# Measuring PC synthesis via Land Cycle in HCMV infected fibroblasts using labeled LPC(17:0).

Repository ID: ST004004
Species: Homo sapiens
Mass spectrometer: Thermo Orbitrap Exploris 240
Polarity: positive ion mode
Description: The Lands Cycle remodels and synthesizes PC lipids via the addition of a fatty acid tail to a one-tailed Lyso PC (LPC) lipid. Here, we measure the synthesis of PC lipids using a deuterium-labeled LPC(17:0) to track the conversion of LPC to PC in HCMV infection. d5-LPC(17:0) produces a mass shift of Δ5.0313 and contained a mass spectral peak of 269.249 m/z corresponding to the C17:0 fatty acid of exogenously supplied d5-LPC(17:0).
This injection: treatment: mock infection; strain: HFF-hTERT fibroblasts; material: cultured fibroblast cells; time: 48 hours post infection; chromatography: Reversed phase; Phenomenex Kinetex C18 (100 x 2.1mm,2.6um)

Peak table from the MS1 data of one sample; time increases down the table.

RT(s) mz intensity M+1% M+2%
743 965.7295 5.7e4 - -
744 869.8313 6.1e5 57 22
744 975.7587 1.1e5 83 -
744 965.8345 7.9e4 - -
744 1435.8948 6.8e4 - -
744 992.7486 6.6e4 - -
744 1002.8469 5.4e4 - -
745 907.8485 4.0e5 42 -
745 906.8468 3.9e5 - -
745 953.9253 3.8e5 55 23
745 920.8630 1.7e5 - -
745 417.1439 6.2e4 - -
745 288.9219 5.9e4 - -
746 952.8316 3.9e5 72 -
746 885.7292 2.8e5 77 -
746 1036.9255 2.1e5 66 34
746 715.5784 1.3e5 54 -
746 764.7273 1.0e5 54 -
746 736.6961 8.4e4 - -
746 992.9446 7.1e4 - -
747 957.7869 8.1e4 81 -
748 1022.9098 1.1e5 74 -
748 661.5890 5.9e5 59 15
748 940.8318 3.4e5 71 -
748 998.9097 3.0e5 - -
748 740.7274 2.5e5 46 -
748 968.7690 1.6e5 69 -
748 656.6336 1.1e5 - -
748 484.2752 6.4e4 - -
749 979.9411 4.8e5 70 26
749 1024.9257 1.7e5 76 40
749 907.2577 1.2e5 62 -
749 1052.8629 1.2e5 61 -
749 945.7872 9.3e4 69 -
749 918.8831 9.2e4 - -
749 677.5625 7.0e4 - -
749 908.8045 6.5e4 - -
750 911.7449 2.9e5 55 -
750 1795.4854 1.5e5 132 -
750 834.7899 1.1e5 59 -
750 906.2577 9.7e4 - -
750 902.7277 6.9e4 - -
750 764.6390 6.1e4 - -
750 543.4296 6.0e4 - -
751 973.7241 6.6e4 - -
752 857.8313 2.0e5 67 -
752 978.8471 1.7e5 - -
752 770.6799 1.4e5 76 -
752 941.9256 1.3e5 60 -
752 839.7453 6.4e4 50 -
752 532.4479 5.7e4 - -
752 873.7294 3.0e5 47 -
752 933.7865 2.5e5 69 -
752 908.8634 1.6e5 - -
752 862.7856 1.0e5 - -
752 565.5186 9.8e4 - -
752 853.7246 5.2e4 - -
753 922.8789 6.1e5 71 24
753 894.8471 3.8e5 - -
753 687.6044 2.7e5 53 -
753 682.6490 1.4e5 57 -
753 766.7430 1.3e5 58 -
753 974.7280 5.2e4 - -
754 979.8507 1.2e5 - -
755 1012.9255 5.0e5 79 -
755 741.5940 9.3e4 53 -
756 725.6201 5.5e5 50 16
756 1002.9319 1.6e5 29 -
756 790.7426 1.1e5 - -
756 906.8832 9.2e4 - -
756 860.8054 8.2e4 - -
756 949.7611 7.4e4 - -
756 944.8994 5.4e4 - -
756 504.3126 5.2e4 - -
757 888.8020 1.7e5 60 -
757 822.7900 1.1e5 66 -
757 827.7454 5.2e4 - -
757 883.8469 5.7e5 65 20
757 899.7452 4.1e5 61 18
757 967.9410 3.9e5 50 29
757 579.5345 7.3e4 - -
757 937.7606 6.9e4 70 -
757 910.8207 5.9e4 - -
758 1000.9255 6.0e5 67 -
758 921.7866 2.5e5 61 -
758 966.8473 1.6e5 59 -
758 1317.1152 1.3e5 77 66
758 953.9254 1.0e5 - -
758 951.7582 9.2e4 73 -
758 1005.9570 6.9e4 - -
759 1038.9411 2.0e5 - -
759 769.6732 5.2e4 - -
759 1509.4146 5.2e4 - -
760 1004.8628 5.3e4 85 -
761 954.8473 4.1e5 77 -
761 959.8026 1.2e5 68 -
762 946.8787 4.1e5 92 -
762 1039.9447 2.0e5 44 -
762 1870.5035 1.3e5 103 -
762 943.7681 1.2e5 111 -
762 993.9575 1.2e5 91 36
762 747.6839 1.0e5 - -
762 933.9021 8.5e4 - -
762 1869.5048 7.3e4 - -
762 603.5345 5.9e4 - -
762 878.7278 5.3e4 - -
762 925.7606 3.0e5 67 21
762 830.7742 9.0e4 64 -
762 853.7603 7.6e4 - -
762 751.6356 7.3e4 - -
762 299.0616 5.6e4 - -
763 754.7427 3.1e5 58 19
763 370.3548 2.4e5 20 -
763 670.6492 2.1e5 56 -
763 746.6803 1.2e5 - -
763 691.5786 8.1e4 - -
763 605.5502 5.2e4 - -
764 909.8637 3.1e5 49 22
764 848.8051 1.9e5 59 -
764 955.9411 1.6e5 64 -
764 932.8985 1.4e5 - -
764 810.7898 5.4e4 - -
765 871.8472 1.9e5 61 -
766 908.8626 3.2e5 - -
766 887.7449 1.5e5 74 -
766 717.5940 1.2e5 - -
766 766.7426 1.1e5 52 -
767 696.6647 6.0e5 56 13
767 780.7584 5.7e5 63 18
767 942.8472 4.0e5 74 -
767 738.7116 6.1e4 - -
768 935.8023 2.7e5 79 28
768 1026.9411 1.7e5 81 30
768 947.8026 1.1e5 67 -
768 443.1847 5.3e4 - -
769 836.8053 2.3e5 56 18
769 920.8988 2.0e5 78 21
769 897.8625 1.9e5 62 -
769 981.9566 1.4e5 59 -
769 841.7608 1.3e5 61 -
769 1064.9568 8.4e4 82 -
769 910.8200 7.6e4 - -
769 874.8210 6.4e4 65 -
769 1429.2395 5.1e4 - -
770 897.7870 4.9e5 - -
770 968.8631 1.5e5 - -
770 772.6958 1.1e5 61 -
770 913.7602 9.2e4 57 -
770 777.6512 7.0e4 - -
770 951.7767 6.7e4 79 -
770 856.7894 6.6e4 - -
770 924.8359 6.2e4 - -
771 1350.1022 5.7e4 - -
771 412.1886 5.5e4 - -
772 969.8666 1.0e5 - -
772 1430.2432 6.8e4 - -
772 1052.9570 6.2e4 - -
772 1007.9723 6.0e4 73 -
773 1002.9412 3.8e5 78 28
773 862.8210 2.1e5 57 -
773 1345.1467 1.8e5 98 -
773 946.9148 1.6e5 73 -
773 980.7771 1.2e5 138 -
773 1944.5214 7.7e4 87 -
773 868.7796 5.8e4 - -
774 722.6804 2.4e5 41 -
774 806.7741 1.8e5 53 -
774 980.2772 6.0e4 - -
775 923.8021 1.9e5 67 24
775 727.6360 1.9e5 59 -
776 867.7762 1.0e5 - -
776 824.8058 1.5e5 49 -
776 908.8991 1.1e5 91 -
776 829.7608 8.4e4 44 -
777 951.9135 1.7e5 - -
777 961.8182 1.2e5 62 -
777 901.7611 1.2e5 63 -
777 912.8361 6.5e4 - -
777 579.5346 5.6e4 - -
777 484.2751 5.2e4 - -
778 885.7870 5.5e5 63 20
778 956.8630 4.9e5 72 -
778 1040.9568 1.9e5 81 32
778 922.8785 1.8e5 92 -
778 936.8948 1.1e5 - -
780 779.6315 8.8e4 - -
781 850.8210 3.7e5 62 18
781 934.9145 3.7e5 73 22
781 944.8631 3.3e5 71 -
781 976.9256 2.9e5 80 -
781 855.7762 1.8e5 76 -
781 1029.9600 1.7e5 28 -
781 1028.9570 1.5e5 - -
781 920.8988 9.0e4 60 -
781 927.7764 8.3e4 61 -
781 1431.2520 6.4e4 66 -
781 715.6358 5.8e4 - -
781 911.8783 5.2e4 - -
782 911.8024 4.0e5 66 28
782 948.8948 1.8e5 88 -
782 1347.1597 1.5e5 88 36
782 1066.9731 8.8e4 86 -
782 818.7739 8.0e4 - -
782 949.8188 6.6e4 - -
782 979.8505 5.7e4 - -
783 748.6958 4.1e5 59 16
783 832.7896 3.6e5 72 20
783 753.6512 2.5e5 65 14
783 769.6252 5.9e4 - -
783 790.7426 5.1e4 - -
785 1017.7868 1.3e5 144 -
785 876.8364 1.4e5 63 -
785 960.9296 1.1e5 65 -
785 975.9129 9.2e4 - -
785 881.7919 6.2e4 88 -
785 953.7925 5.4e4 70 -
786 1016.9568 5.4e5 76 27
786 937.8179 2.2e5 76 24
788 970.8788 1.4e5 93 -
788 1054.9724 8.7e4 58 -
789 922.9145 2.6e5 62 26
789 838.8211 2.3e5 70 23
789 843.7764 1.5e5 60 -
789 565.5554 6.1e4 - -
789 894.8471 2.9e5 73 27
789 978.9413 1.9e5 68 31
789 779.6670 7.3e4 66 -
790 774.7115 1.8e5 49 -
790 858.8050 1.1e5 - -
790 914.8519 5.7e4 63 -
791 703.6357 7.8e4 - -
792 958.8788 5.4e5 61 -
792 1042.9726 2.2e5 73 36
792 963.8341 9.7e4 70 25
793 994.8575 1.1e5 62 -
793 1078.9517 5.4e4 - -
793 925.8179 5.1e4 82 -
793 1008.8940 5.0e4 - -
794 864.8366 2.2e5 60 17
794 869.7919 1.2e5 51 -
794 729.6515 3.5e5 58 -
794 808.7896 2.9e5 58 21
794 920.8628 2.3e5 65 -
794 948.9305 2.1e5 64 23
794 1004.9570 1.4e5 82 35
794 1458.2751 8.4e4 - -
794 1054.2962 7.7e4 141 -
794 934.9142 5.8e4 - -
795 724.6961 2.8e5 48 -
795 369.3515 2.2e5 32 -
795 1373.1781 1.9e5 82 -
796 1378.1338 6.4e4 90 -
796 996.8939 5.8e4 74 -
798 946.8787 2.3e5 74 -
798 1030.9725 1.2e5 - -
798 1068.9883 9.8e4 - -
798 1457.2712 8.0e4 - -
798 890.8520 7.3e4 77 -
798 1459.2832 5.8e4 - -
798 951.8340 5.5e4 71 -
798 1032.9793 5.5e4 - -
799 920.8416 8.6e4 - -
799 974.9461 6.5e4 72 -
799 970.8570 5.5e4 - -
800 936.9303 1.8e5 68 28
800 978.9414 1.4e5 83 -
800 1375.1907 1.3e5 87 38
800 834.8055 1.3e5 78 -
800 950.9101 1.3e5 69 -
800 1031.9759 9.3e4 - -
800 1069.9922 7.6e4 - -
800 1460.2898 5.4e4 - -
801 913.8180 2.7e5 69 33
801 750.7116 1.8e5 64 -
801 852.8366 1.6e5 61 -
801 755.6670 1.3e5 55 -
801 857.7921 1.1e5 52 -
801 929.7917 7.5e4 55 -
802 972.8945 1.6e5 83 -
804 1091.8061 1.1e5 110 -
804 1056.9883 6.4e4 80 -
804 1010.9099 5.9e4 83 -
805 1018.9725 1.6e5 77 25
805 962.9458 9.6e4 61 -
806 934.8784 3.0e5 65 -
806 878.8519 8.3e4 74 -
806 883.8073 5.1e4 - -
807 939.8348 5.0e4 - -
807 976.9253 5.0e4 - -
808 860.8206 2.7e5 56 24
808 781.6825 2.1e5 59 -
808 797.6566 5.9e4 - -
809 776.7271 3.5e5 67 19
810 965.8499 1.2e5 86 46
810 1030.9723 7.9e4 69 -
810 846.8050 5.2e4 63 -
811 1044.9882 3.0e5 83 27
811 1401.2093 1.5e5 - -
811 1407.1673 5.5e4 - -
811 988.9616 5.0e4 65 -
812 1486.3061 6.6e4 82 -
812 998.9098 6.0e4 76 -
812 447.1561 5.3e4 - -
813 950.9460 8.5e4 - -
813 922.8782 7.8e4 64 -
813 866.8524 7.1e4 65 -
813 986.9102 4.3e5 - -
813 1071.0044 1.9e5 82 28
813 991.8651 6.8e4 69 -
813 1006.9727 5.6e4 - -
814 1128.8154 1.2e5 131 -
814 1406.1635 5.4e4 - -
815 1402.2131 1.6e5 - -
815 1033.9916 6.7e4 - -
815 1032.9887 5.7e4 - -
815 1485.3029 5.5e4 - -
816 948.8945 1.1e5 81 -
816 976.9618 6.0e4 70 -
816 892.8677 5.7e4 - -
817 1006.9511 9.3e4 65 -
818 922.8571 1.5e5 71 -
818 927.8122 5.9e4 - -
819 974.9101 1.7e5 73 24
820 1403.2215 1.3e5 76 38
820 1059.0032 9.5e4 79 -
821 836.8206 5.8e5 65 21
821 369.3515 3.9e5 31 -
821 822.8053 9.4e4 64 -
822 948.8730 1.8e5 60 28
822 773.6565 1.1e5 64 -
822 1032.9670 9.7e4 72 -
822 794.7739 6.9e4 - -
822 1002.9777 5.4e4 - -
822 1012.9251 6.3e4 - -
823 1165.8244 9.1e4 178 -
824 936.8943 1.0e5 91 -
824 1000.9254 9.0e4 67 -
824 1020.9881 5.5e4 - -
825 862.8362 1.3e5 82 23
826 778.7426 1.8e5 50 -
826 783.6983 1.2e5 56 -
827 963.9135 1.3e5 - -
827 1047.0036 1.0e5 - -
829 962.9108 1.8e5 - -
829 1048.0077 7.3e4 - -
831 993.8810 6.7e4 - -
832 1202.8336 7.8e4 174 -
832 774.6003 7.1e4 - -
833 988.9259 2.4e5 81 31
833 1073.0200 1.4e5 90 -
833 771.6979 6.0e4 - -
834 484.2752 6.3e4 - -
835 1014.9411 1.1e5 73 -
835 878.8169 1.1e5 - -
835 1430.2437 9.6e4 - -
835 1099.0360 6.8e4 81 -
836 950.9098 5.5e4 73 -
838 976.9257 7.8e4 96 -
840 1429.2398 1.0e5 - -
840 1431.2518 8.8e4 74 -
840 1239.8441 7.6e4 193 -
841 950.8886 6.5e4 75 -
843 1002.9408 6.8e4 75 -
843 946.9148 6.3e4 47 -
843 880.8314 5.1e4 - -
845 759.6980 1.3e5 51 -
845 838.8362 9.5e4 73 -
845 754.7426 6.3e4 - -
846 780.7583 3.9e5 61 15
846 785.7137 3.4e5 65 16
846 369.3515 2.6e5 30 -
846 801.6874 5.5e4 - -
847 864.8518 4.0e5 60 17
847 850.8363 8.4e4 - -
847 964.9259 5.4e4 79 -
848 1276.8541 6.6e4 196 -
850 904.8317 1.1e5 - -
850 990.9420 9.0e4 68 -
850 1075.0357 5.8e4 94 -
851 1016.9569 7.0e4 72 -
853 1457.2712 6.7e4 - -
855 1314.3633 9.5e4 146 -
857 209.1172 5.8e5 - -
860 1458.2749 6.4e4 94 82
863 1350.8722 5.6e4 152 -
865 722.5265 5.3e4 - -
868 1281.0521 1.9e5 96 55
868 1365.1456 1.0e5 85 -
868 904.8319 8.7e4 - -
868 866.8680 7.0e4 56 -
868 970.8787 5.9e4 - -
868 1485.3026 5.5e4 86 -
868 979.8508 5.3e4 - -
869 1388.8813 1.4e5 113 -
869 369.3517 6.5e4 - -
869 787.7294 5.4e4 81 -
870 1387.8827 7.8e4 - -
876 1426.8901 1.1e5 82 57
877 1425.3908 1.2e5 104 78
877 878.8163 8.5e4 - -
